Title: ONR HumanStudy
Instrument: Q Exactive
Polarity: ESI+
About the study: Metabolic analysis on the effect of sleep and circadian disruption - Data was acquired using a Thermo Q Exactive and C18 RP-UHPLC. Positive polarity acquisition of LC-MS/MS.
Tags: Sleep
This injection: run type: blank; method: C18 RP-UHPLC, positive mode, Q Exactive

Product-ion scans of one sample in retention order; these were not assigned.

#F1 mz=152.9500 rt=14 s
m/z 72.937 -- 531, 102.022 -- 539, 107.960 -- 1763, 108.961 -- 592, 109.959 -- 3674, 111.044 -- 1324, 113.964 -- 1289, 116.966 -- 1771, 125.060 -- 811, 128.986 -- 392, 129.986 -- 695, 130.017 -- 1068, 130.982 -- 10000, 131.974 -- 693.

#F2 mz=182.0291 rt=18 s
m/z 72.937 -- 1285, 90.948 -- 663, 113.964 -- 7227, 116.966 -- 1401, 130.982 -- 1565, 131.974 -- 3259, 141.959 -- 1711, 144.997 -- 1207, 156.997 -- 714, 158.017 -- 370, 159.013 -- 10000, 159.969 -- 2135, 160.013 -- 1099, 161.009 -- 381.

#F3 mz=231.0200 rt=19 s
m/z 84.960 -- 940, 128.952 -- 4497, 146.962 -- 3960, 161.961 -- 3982, 164.983 -- 10000, 166.984 -- 2013, 176.975 -- 863, 179.974 -- 2727, 188.997 -- 1906, 207.968 -- 1809, 208.959 -- 8491, 209.961 -- 1742, 213.925 -- 796, 231.016 -- 3247.

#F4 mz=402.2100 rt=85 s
m/z 50.986 -- 459, 123.118 -- 3633, 133.971 -- 607, 133.981 -- 760, 145.051 -- 1603, 202.107 -- 10000, 203.113 -- 769, 213.040 -- 661, 312.368 -- 709, 318.325 -- 696, 328.150 -- 683, 387.430 -- 770.

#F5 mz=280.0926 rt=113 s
m/z 92.049 -- 1221, 108.044 -- 3098, 109.048 -- 392, 122.071 -- 478, 124.087 -- 6123, 125.091 -- 779, 156.011 -- 4734, 157.015 -- 705, 158.006 -- 522, 204.044 -- 10000, 205.047 -- 1755, 206.039 -- 1160, 213.113 -- 791, 280.093 -- 2595.

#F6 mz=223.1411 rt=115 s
m/z 113.965 -- 743, 131.976 -- 221, 137.966 -- 246, 141.959 -- 616, 155.975 -- 1295, 156.984 -- 326, 159.969 -- 688, 174.996 -- 214, 176.981 -- 1141, 177.956 -- 823, 194.995 -- 204, 199.997 -- 1076, 200.975 -- 1042, 223.141 -- 10000.

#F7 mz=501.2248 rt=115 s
m/z 223.141 -- 10000, 224.145 -- 1107, 301.072 -- 3965, 302.075 -- 739.

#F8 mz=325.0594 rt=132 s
m/z 72.045 -- 131, 86.117 -- 144, 94.074 -- 118, 131.822 -- 166, 165.032 -- 512, 177.068 -- 143, 189.056 -- 705, 190.040 -- 182, 190.092 -- 155, 216.077 -- 1153, 217.081 -- 131, 244.075 -- 176, 246.076 -- 215, 325.059 -- 10000.

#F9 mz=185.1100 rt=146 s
m/z 55.935 -- 2676, 84.960 -- 10000, 90.948 -- 1721, 102.970 -- 2013, 105.935 -- 2272, 123.945 -- 2749, 128.951 -- 2358, 135.946 -- 1198, 143.997 -- 1893, 146.961 -- 1932, 153.956 -- 1011, 162.007 -- 2040, 163.940 -- 3877, 181.951 -- 2524.

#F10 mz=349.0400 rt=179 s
m/z 73.999 -- 631, 98.949 -- 771, 106.938 -- 703, 110.062 -- 596, 123.118 -- 917, 156.013 -- 956, 156.078 -- 1095, 311.083 -- 2810, 330.054 -- 10000, 333.068 -- 3511, 349.041 -- 2781.

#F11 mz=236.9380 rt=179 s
m/z 55.935 -- 3250, 93.057 -- 1271, 161.047 -- 3870, 170.052 -- 2634, 183.912 -- 2766, 193.028 -- 6416, 201.923 -- 3347, 202.033 -- 5288, 203.939 -- 1821, 213.923 -- 10000, 214.923 -- 1187, 230.045 -- 1404, 231.933 -- 1604, 236.939 -- 1461.

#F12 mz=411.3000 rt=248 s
m/z 69.045 -- 3513, 85.005 -- 626, 101.009 -- 617, 136.126 -- 629, 170.179 -- 608, 176.046 -- 568, 237.125 -- 614, 377.301 -- 1110, 391.235 -- 732, 393.297 -- 1456, 395.312 -- 1231, 411.305 -- 10000.

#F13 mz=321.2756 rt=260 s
m/z 69.080 -- 335, 132.892 -- 337, 209.151 -- 10000, 210.155 -- 381, 286.923 -- 398, 321.275 -- 7134.

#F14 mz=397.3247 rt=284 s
m/z 69.045 -- 345, 71.086 -- 464, 147.066 -- 308, 379.314 -- 10000, 380.317 -- 4165, 397.324 -- 3572.

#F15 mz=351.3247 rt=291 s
m/z 50.009 -- 379, 57.070 -- 435, 69.046 -- 505, 113.119 -- 496, 127.073 -- 10000, 159.846 -- 589, 218.861 -- 461, 230.143 -- 2788, 239.197 -- 3481, 306.908 -- 600, 312.211 -- 544, 351.326 -- 7393.

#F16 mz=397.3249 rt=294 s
m/z 69.045 -- 342, 119.087 -- 385, 379.267 -- 461, 379.313 -- 10000, 380.316 -- 3608, 381.313 -- 574, 397.324 -- 2822.

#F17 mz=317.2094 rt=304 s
m/z 53.905 -- 396, 54.928 -- 566, 103.967 -- 519, 109.102 -- 524, 124.052 -- 544, 128.009 -- 507, 137.097 -- 604, 138.953 -- 458, 166.804 -- 473, 175.113 -- 593, 253.865 -- 1096, 264.030 -- 526, 271.208 -- 1128, 317.209 -- 10000.

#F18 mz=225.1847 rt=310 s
m/z 90.976 -- 784, 114.956 -- 4399, 115.964 -- 2747, 116.972 -- 2357, 117.980 -- 4067, 132.967 -- 2932, 133.975 -- 918, 139.988 -- 1265, 140.996 -- 1320, 143.959 -- 1677, 161.969 -- 10000, 179.980 -- 989, 184.986 -- 969, 225.188 -- 2322.

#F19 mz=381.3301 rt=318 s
m/z 60.001 -- 98, 64.016 -- 232, 72.994 -- 121, 95.017 -- 141, 129.048 -- 2158, 131.028 -- 197, 145.043 -- 2374, 147.025 -- 120, 291.990 -- 122, 335.867 -- 178, 363.325 -- 607, 364.325 -- 240, 365.303 -- 271, 381.329 -- 10000.

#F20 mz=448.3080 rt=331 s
m/z 57.071 -- 2025, 80.949 -- 526, 145.065 -- 3176, 201.128 -- 10000, 202.130 -- 2454, 257.193 -- 1672, 273.152 -- 2007, 283.133 -- 600, 301.143 -- 2502, 319.153 -- 5977, 329.215 -- 742, 339.227 -- 673, 375.216 -- 5454, 376.227 -- 1608.

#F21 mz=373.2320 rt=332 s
m/z 90.977 -- 8252, 327.173 -- 308, 327.226 -- 10000, 328.230 -- 2224, 329.245 -- 328, 373.233 -- 2129.

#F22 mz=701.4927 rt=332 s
m/z 90.977 -- 5337, 184.073 -- 317, 327.226 -- 8901, 328.230 -- 1953, 373.232 -- 10000, 374.236 -- 2467.

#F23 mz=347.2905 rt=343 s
m/z 90.977 -- 397, 92.994 -- 238, 118.899 -- 226, 158.965 -- 223, 174.130 -- 273, 179.994 -- 286, 240.210 -- 242, 302.250 -- 1345, 335.286 -- 258, 347.292 -- 10000.

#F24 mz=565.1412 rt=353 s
m/z 90.976 -- 10000, 158.964 -- 3528, 226.951 -- 2629, 294.942 -- 416, 329.242 -- 6226, 330.245 -- 1488, 429.176 -- 1016.

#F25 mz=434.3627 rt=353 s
m/z 90.976 -- 4351, 158.966 -- 2131, 184.890 -- 570, 185.957 -- 443, 287.975 -- 498, 311.297 -- 520, 344.824 -- 417, 349.229 -- 482, 359.719 -- 540, 388.360 -- 1875, 389.365 -- 516, 393.297 -- 10000, 394.307 -- 2491, 434.365 -- 3123.

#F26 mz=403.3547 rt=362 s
m/z 64.978 -- 1049, 90.977 -- 10000, 129.020 -- 419, 158.964 -- 8706, 226.951 -- 2274, 403.355 -- 5244.

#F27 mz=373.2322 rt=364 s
m/z 90.977 -- 10000, 158.966 -- 994, 327.226 -- 8184, 328.231 -- 2279, 373.235 -- 1820.

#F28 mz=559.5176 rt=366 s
m/z 55.070 -- 530, 90.977 -- 2839, 121.065 -- 806, 158.967 -- 623, 255.061 -- 1020, 256.839 -- 674, 294.680 -- 753, 316.878 -- 734, 555.960 -- 867, 559.515 -- 10000.

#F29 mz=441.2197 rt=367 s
m/z 56.021 -- 326, 59.058 -- 389, 59.061 -- 2096, 73.029 -- 463, 90.977 -- 10000, 111.892 -- 405, 158.966 -- 2067, 196.884 -- 358, 307.058 -- 428, 327.227 -- 7534, 328.236 -- 1720, 373.232 -- 6455, 374.244 -- 2178.

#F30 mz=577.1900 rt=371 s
m/z 73.029 -- 737, 90.977 -- 10000, 135.097 -- 607, 144.818 -- 585, 158.966 -- 1312, 244.105 -- 573, 327.189 -- 818, 327.225 -- 6523, 328.234 -- 1064, 355.184 -- 576, 373.233 -- 7344, 374.241 -- 2231, 441.220 -- 714.

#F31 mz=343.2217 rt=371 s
m/z 89.060 -- 381, 90.977 -- 2360, 107.967 -- 2607, 132.045 -- 357, 153.131 -- 342, 249.111 -- 389, 280.692 -- 341, 299.200 -- 1948, 313.873 -- 328, 319.793 -- 336, 343.222 -- 10000.

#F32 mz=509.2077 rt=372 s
m/z 57.071 -- 468, 65.945 -- 499, 84.047 -- 374, 89.060 -- 671, 90.977 -- 10000, 158.965 -- 923, 215.056 -- 491, 249.310 -- 484, 317.905 -- 515, 327.227 -- 9199, 328.234 -- 1759, 373.232 -- 7568, 374.240 -- 1863, 469.338 -- 2461.

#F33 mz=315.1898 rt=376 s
m/z 53.936 -- 491, 80.949 -- 5503, 90.977 -- 1320, 191.858 -- 664, 248.218 -- 732, 305.024 -- 542, 315.190 -- 10000.

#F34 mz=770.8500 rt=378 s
m/z 90.977 -- 5391, 158.964 -- 5874, 226.951 -- 10000, 239.804 -- 362, 245.935 -- 358, 288.738 -- 412, 294.943 -- 1864, 331.412 -- 391, 394.141 -- 383, 424.361 -- 471, 503.522 -- 373, 532.460 -- 418, 544.606 -- 381.

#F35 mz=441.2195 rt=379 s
m/z 57.034 -- 311, 59.061 -- 699, 90.976 -- 10000, 158.966 -- 1487, 179.057 -- 323, 238.910 -- 364, 327.226 -- 7720, 328.234 -- 1678, 373.233 -- 5864, 374.242 -- 1421.

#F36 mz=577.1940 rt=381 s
m/z 53.965 -- 464, 53.985 -- 448, 73.029 -- 739, 73.905 -- 609, 75.053 -- 589, 77.922 -- 553, 90.976 -- 9150, 158.966 -- 1045, 192.210 -- 653, 327.226 -- 9976, 328.233 -- 819, 332.282 -- 599, 373.233 -- 10000, 374.238 -- 1531.

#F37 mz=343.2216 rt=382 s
m/z 52.953 -- 293, 89.061 -- 316, 90.977 -- 2205, 107.968 -- 1992, 163.076 -- 336, 209.045 -- 331, 210.857 -- 334, 299.199 -- 1842, 343.222 -- 10000.

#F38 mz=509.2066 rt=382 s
m/z 89.060 -- 389, 90.976 -- 9395, 119.842 -- 426, 133.145 -- 443, 158.965 -- 534, 172.016 -- 421, 226.953 -- 396, 290.818 -- 477, 290.857 -- 409, 327.226 -- 10000, 328.234 -- 1755, 343.226 -- 529, 373.232 -- 8604, 374.241 -- 2201.

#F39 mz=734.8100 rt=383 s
m/z 55.053 -- 493, 62.915 -- 774, 67.055 -- 508, 90.977 -- 9565, 158.964 -- 9194, 226.951 -- 10000, 294.941 -- 1273, 305.936 -- 745.

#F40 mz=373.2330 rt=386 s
m/z 90.977 -- 10000, 158.966 -- 390, 327.226 -- 8159, 328.229 -- 2067, 373.235 -- 2456.

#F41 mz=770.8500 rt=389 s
m/z 90.976 -- 5742, 107.945 -- 351, 158.964 -- 5293, 182.107 -- 450, 186.017 -- 416, 226.951 -- 10000, 279.215 -- 450, 285.050 -- 407, 294.942 -- 700, 362.932 -- 619, 369.656 -- 421, 466.697 -- 518, 494.019 -- 553, 640.599 -- 464.

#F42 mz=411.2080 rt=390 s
m/z 54.055 -- 520, 68.882 -- 459, 69.045 -- 994, 90.977 -- 2837, 96.021 -- 536, 96.930 -- 493, 107.968 -- 2186, 154.919 -- 560, 299.200 -- 623, 325.215 -- 857, 343.221 -- 10000, 344.231 -- 2751, 345.204 -- 999.

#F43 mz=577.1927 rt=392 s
m/z 90.977 -- 8794, 98.965 -- 576, 158.965 -- 889, 186.199 -- 667, 215.024 -- 571, 226.954 -- 931, 327.226 -- 8345, 328.234 -- 2083, 343.225 -- 580, 373.232 -- 10000, 374.241 -- 2339, 441.229 -- 941.

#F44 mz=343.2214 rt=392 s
m/z 69.961 -- 246, 89.060 -- 540, 90.976 -- 2032, 107.968 -- 1471, 133.087 -- 315, 295.765 -- 292, 299.167 -- 373, 299.200 -- 1355, 343.222 -- 10000.

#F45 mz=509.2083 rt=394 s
m/z 57.071 -- 416, 89.060 -- 609, 90.977 -- 8130, 92.939 -- 311, 158.965 -- 515, 176.139 -- 339, 327.226 -- 10000, 328.236 -- 1625, 373.232 -- 7563, 374.238 -- 972, 381.071 -- 388, 469.387 -- 486.

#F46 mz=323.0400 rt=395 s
m/z 69.071 -- 660, 90.976 -- 4272, 93.131 -- 453, 97.102 -- 495, 109.102 -- 459, 111.118 -- 472, 164.026 -- 399, 189.052 -- 631, 197.864 -- 404, 255.058 -- 10000, 256.062 -- 1091, 282.317 -- 632.

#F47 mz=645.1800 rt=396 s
m/z 90.976 -- 7485, 108.999 -- 665, 120.005 -- 541, 158.966 -- 685, 226.953 -- 947, 327.232 -- 6196, 328.233 -- 1088, 373.232 -- 10000, 374.240 -- 2391, 442.735 -- 710, 451.678 -- 697.

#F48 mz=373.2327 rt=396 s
m/z 90.976 -- 10000, 158.965 -- 419, 327.226 -- 8999, 328.230 -- 2131, 373.236 -- 2396.

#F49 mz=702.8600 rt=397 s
m/z 90.977 -- 7251, 91.058 -- 500, 158.964 -- 7461, 223.065 -- 449, 226.951 -- 10000, 294.943 -- 1070, 355.077 -- 374, 362.931 -- 930, 430.920 -- 327.

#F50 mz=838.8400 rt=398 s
m/z 90.977 -- 4028, 158.964 -- 4849, 226.951 -- 10000, 227.959 -- 577, 294.942 -- 801, 318.146 -- 477, 353.992 -- 488, 362.931 -- 910, 685.231 -- 575, 724.367 -- 533.

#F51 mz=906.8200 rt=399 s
m/z 90.976 -- 5049, 96.854 -- 707, 101.860 -- 603, 123.046 -- 636, 158.964 -- 5156, 226.951 -- 10000, 273.972 -- 637, 362.930 -- 860, 421.504 -- 743, 515.095 -- 764, 626.816 -- 744, 792.744 -- 867.

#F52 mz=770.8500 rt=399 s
m/z 90.977 -- 6421, 158.964 -- 6934, 226.951 -- 10000, 294.942 -- 1368, 362.929 -- 514, 430.915 -- 401.

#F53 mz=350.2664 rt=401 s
m/z 90.977 -- 723, 129.100 -- 383, 151.084 -- 410, 154.037 -- 423, 189.936 -- 417, 283.091 -- 855, 304.260 -- 7505, 305.270 -- 1962, 311.128 -- 821, 350.267 -- 10000.

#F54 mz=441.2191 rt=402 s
m/z 59.061 -- 541, 73.029 -- 389, 90.977 -- 10000, 158.965 -- 437, 327.226 -- 8438, 328.235 -- 1733, 338.417 -- 304, 373.232 -- 6133, 374.242 -- 1619.

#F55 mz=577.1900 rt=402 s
m/z 57.929 -- 406, 90.977 -- 8574, 115.953 -- 363, 158.966 -- 742, 165.795 -- 419, 226.955 -- 716, 327.226 -- 7803, 328.232 -- 642, 373.232 -- 10000, 374.241 -- 2415, 424.506 -- 422.

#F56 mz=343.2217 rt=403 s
m/z 59.987 -- 311, 63.885 -- 277, 89.060 -- 404, 90.028 -- 305, 90.977 -- 1813, 107.968 -- 1519, 133.087 -- 370, 285.223 -- 386, 299.200 -- 1476, 343.222 -- 10000.

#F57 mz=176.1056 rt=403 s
m/z 60.021 -- 378, 82.053 -- 2328, 88.022 -- 2198, 90.977 -- 858, 94.053 -- 941, 95.061 -- 2927, 107.961 -- 639, 107.968 -- 3152, 118.041 -- 466, 134.071 -- 4688, 135.004 -- 524, 135.079 -- 10000, 176.107 -- 5215.

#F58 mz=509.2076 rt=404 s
m/z 89.060 -- 446, 90.977 -- 10000, 146.144 -- 436, 309.953 -- 412, 327.225 -- 9780, 328.235 -- 2498, 373.232 -- 8755, 374.242 -- 2401, 375.245 -- 443, 384.337 -- 516, 469.384 -- 581.

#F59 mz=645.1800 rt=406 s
m/z 89.074 -- 604, 90.977 -- 6157, 100.993 -- 672, 327.226 -- 7061, 328.231 -- 1625, 373.232 -- 10000, 374.243 -- 2131, 424.485 -- 699, 613.414 -- 645.

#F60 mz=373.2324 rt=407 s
m/z 90.977 -- 10000, 327.226 -- 8984, 328.229 -- 2003, 373.237 -- 1652.

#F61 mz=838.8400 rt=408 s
m/z 90.978 -- 6055, 158.964 -- 7480, 226.951 -- 10000, 294.942 -- 818, 320.979 -- 400, 362.889 -- 428, 362.932 -- 1627, 430.920 -- 658, 453.297 -- 388, 503.017 -- 398, 628.556 -- 449, 651.528 -- 454, 674.366 -- 525, 706.777 -- 416.

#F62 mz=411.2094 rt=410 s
m/z 69.045 -- 838, 85.895 -- 645, 90.977 -- 3596, 107.968 -- 2524, 299.197 -- 1082, 343.222 -- 10000, 344.229 -- 2368, 345.204 -- 1128, 393.297 -- 858, 395.318 -- 753.

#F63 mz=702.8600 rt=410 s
m/z 90.976 -- 7021, 91.058 -- 315, 158.964 -- 6982, 226.931 -- 510, 226.951 -- 10000, 294.937 -- 1249, 362.933 -- 839.

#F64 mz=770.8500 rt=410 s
m/z 90.976 -- 4814, 158.964 -- 6714, 226.931 -- 555, 226.951 -- 10000, 227.959 -- 345, 294.943 -- 1064, 362.927 -- 1473, 430.923 -- 341.

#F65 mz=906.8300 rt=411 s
m/z 67.080 -- 420, 90.977 -- 4319, 95.999 -- 422, 114.003 -- 506, 158.966 -- 5767, 167.203 -- 488, 194.968 -- 632, 226.951 -- 10000, 330.332 -- 553, 345.708 -- 557, 362.933 -- 2284, 578.558 -- 605, 665.803 -- 587.

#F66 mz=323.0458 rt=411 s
m/z 57.071 -- 387, 87.045 -- 386, 90.977 -- 3818, 97.102 -- 491, 111.880 -- 355, 158.966 -- 493, 255.057 -- 10000, 256.063 -- 832, 282.318 -- 665.

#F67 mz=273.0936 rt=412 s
m/z 62.982 -- 59, 90.977 -- 97, 132.009 -- 62, 150.102 -- 516, 150.837 -- 69, 232.158 -- 77, 233.078 -- 145, 273.094 -- 10000.

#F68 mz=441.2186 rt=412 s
m/z 59.061 -- 778, 71.086 -- 321, 85.101 -- 365, 86.019 -- 325, 90.977 -- 9507, 119.057 -- 318, 158.965 -- 657, 233.778 -- 436, 327.171 -- 450, 327.226 -- 10000, 328.199 -- 576, 328.230 -- 3157, 373.232 -- 7773, 374.244 -- 1511.

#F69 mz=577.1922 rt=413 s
m/z 73.029 -- 574, 90.977 -- 9546, 95.073 -- 526, 158.966 -- 934, 231.958 -- 582, 285.837 -- 606, 327.094 -- 532, 327.226 -- 10000, 328.231 -- 1602, 373.232 -- 9751, 374.240 -- 1271, 478.157 -- 597, 482.430 -- 622, 526.955 -- 618.

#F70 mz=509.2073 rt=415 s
m/z 71.086 -- 447, 73.029 -- 386, 90.976 -- 8813, 158.965 -- 1078, 254.251 -- 1940, 271.276 -- 417, 282.283 -- 1980, 283.283 -- 456, 306.896 -- 455, 327.226 -- 10000, 328.234 -- 1810, 366.435 -- 410, 373.232 -- 8931, 374.242 -- 2372.

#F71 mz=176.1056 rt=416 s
m/z 82.053 -- 3835, 88.022 -- 3315, 90.977 -- 685, 94.053 -- 686, 95.061 -- 1388, 107.968 -- 2173, 108.069 -- 491, 134.071 -- 4365, 135.079 -- 10000, 136.084 -- 430, 148.087 -- 363, 153.090 -- 389, 161.084 -- 756, 176.108 -- 6431.

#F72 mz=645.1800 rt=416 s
m/z 90.977 -- 9170, 158.966 -- 1136, 309.034 -- 729, 327.228 -- 10000, 328.235 -- 1005, 367.260 -- 821, 373.232 -- 9561, 374.244 -- 1667, 441.223 -- 1071, 476.676 -- 986.

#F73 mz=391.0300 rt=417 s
m/z 57.070 -- 806, 71.086 -- 465, 73.029 -- 376, 90.890 -- 406, 90.977 -- 1815, 132.930 -- 384, 149.023 -- 9688, 167.035 -- 469, 180.963 -- 497, 246.097 -- 478, 255.058 -- 10000, 256.063 -- 950, 323.049 -- 825.

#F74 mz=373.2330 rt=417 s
m/z 90.977 -- 10000, 327.226 -- 9453, 328.230 -- 2273, 373.236 -- 1799.

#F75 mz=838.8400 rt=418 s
m/z 90.976 -- 5444, 158.964 -- 6968, 163.806 -- 310, 226.931 -- 560, 226.951 -- 10000, 294.943 -- 1505, 362.932 -- 1417, 430.920 -- 464, 506.556 -- 318, 630.059 -- 309, 815.059 -- 340.

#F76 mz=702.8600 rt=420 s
m/z 90.977 -- 6606, 158.964 -- 6621, 226.951 -- 10000, 294.938 -- 1217, 362.925 -- 1012.

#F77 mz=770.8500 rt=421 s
m/z 90.977 -- 7197, 158.964 -- 6772, 226.931 -- 623, 226.951 -- 10000, 294.944 -- 1044, 362.932 -- 1132.

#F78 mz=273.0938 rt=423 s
m/z 64.994 -- 57, 90.977 -- 66, 104.043 -- 57, 118.973 -- 74, 130.050 -- 58, 150.093 -- 73, 150.105 -- 408, 203.146 -- 93, 230.224 -- 72, 232.158 -- 68, 233.079 -- 288, 244.934 -- 61, 273.094 -- 10000.

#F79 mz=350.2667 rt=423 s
m/z 90.977 -- 732, 147.005 -- 421, 283.093 -- 632, 304.260 -- 10000, 305.270 -- 1838, 311.129 -- 1866, 311.200 -- 560, 333.208 -- 472, 350.267 -- 9419.

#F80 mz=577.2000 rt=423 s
m/z 90.977 -- 5659, 158.965 -- 712, 197.171 -- 459, 322.791 -- 545, 327.226 -- 10000, 328.236 -- 2162, 373.233 -- 9746, 374.240 -- 1935, 431.409 -- 499.

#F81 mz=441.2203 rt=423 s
m/z 59.061 -- 1877, 90.977 -- 9204, 121.067 -- 329, 223.763 -- 344, 327.227 -- 10000, 328.236 -- 1853, 373.233 -- 8208, 374.243 -- 1974.

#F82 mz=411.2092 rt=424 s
m/z 71.076 -- 362, 90.977 -- 2379, 107.968 -- 1008, 109.847 -- 488, 111.093 -- 422, 133.066 -- 508, 299.198 -- 581, 343.222 -- 10000, 344.231 -- 2330, 371.226 -- 548.

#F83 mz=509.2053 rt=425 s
m/z 57.071 -- 449, 71.086 -- 405, 90.977 -- 10000, 94.054 -- 541, 158.965 -- 616, 193.109 -- 512, 219.140 -- 559, 312.662 -- 518, 327.226 -- 7881, 328.234 -- 1821, 373.232 -- 8301, 374.243 -- 2317, 469.384 -- 620.

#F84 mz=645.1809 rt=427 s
m/z 76.063 -- 550, 90.977 -- 4729, 158.965 -- 643, 168.037 -- 431, 168.052 -- 466, 327.227 -- 6470, 328.233 -- 1049, 373.232 -- 10000, 374.243 -- 2632, 437.394 -- 568, 441.227 -- 516.

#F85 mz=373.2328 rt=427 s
m/z 90.977 -- 9785, 327.226 -- 10000, 328.231 -- 2375, 373.234 -- 2078.

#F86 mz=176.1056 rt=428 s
m/z 82.053 -- 1654, 88.022 -- 3623, 90.977 -- 1190, 93.030 -- 567, 94.053 -- 857, 95.061 -- 704, 107.967 -- 3638, 119.050 -- 1588, 134.073 -- 3489, 135.004 -- 497, 135.079 -- 10000, 157.988 -- 508, 161.084 -- 553, 176.108 -- 6396.

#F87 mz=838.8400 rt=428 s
m/z 73.029 -- 487, 90.977 -- 5928, 158.964 -- 5347, 226.951 -- 10000, 227.958 -- 345, 294.943 -- 1575, 362.933 -- 1133, 430.921 -- 992.

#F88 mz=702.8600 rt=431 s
m/z 90.977 -- 7046, 158.964 -- 7324, 226.931 -- 566, 226.951 -- 10000, 227.959 -- 569, 294.937 -- 1495, 362.927 -- 1219.

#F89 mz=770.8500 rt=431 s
m/z 90.977 -- 6191, 158.964 -- 5923, 226.931 -- 601, 226.951 -- 10000, 294.938 -- 1464, 362.926 -- 1283.

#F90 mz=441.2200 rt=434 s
m/z 59.061 -- 1724, 90.977 -- 10000, 148.896 -- 338, 158.965 -- 835, 170.965 -- 517, 251.753 -- 397, 271.157 -- 587, 304.034 -- 500, 327.226 -- 9341, 328.230 -- 2532, 373.233 -- 9316, 374.242 -- 1812.

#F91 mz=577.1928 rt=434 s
m/z 51.032 -- 407, 73.029 -- 529, 90.977 -- 8374, 158.965 -- 892, 219.760 -- 484, 274.312 -- 440, 309.872 -- 594, 327.226 -- 9219, 328.235 -- 1853, 342.300 -- 479, 373.231 -- 10000, 374.243 -- 2700, 450.370 -- 653.
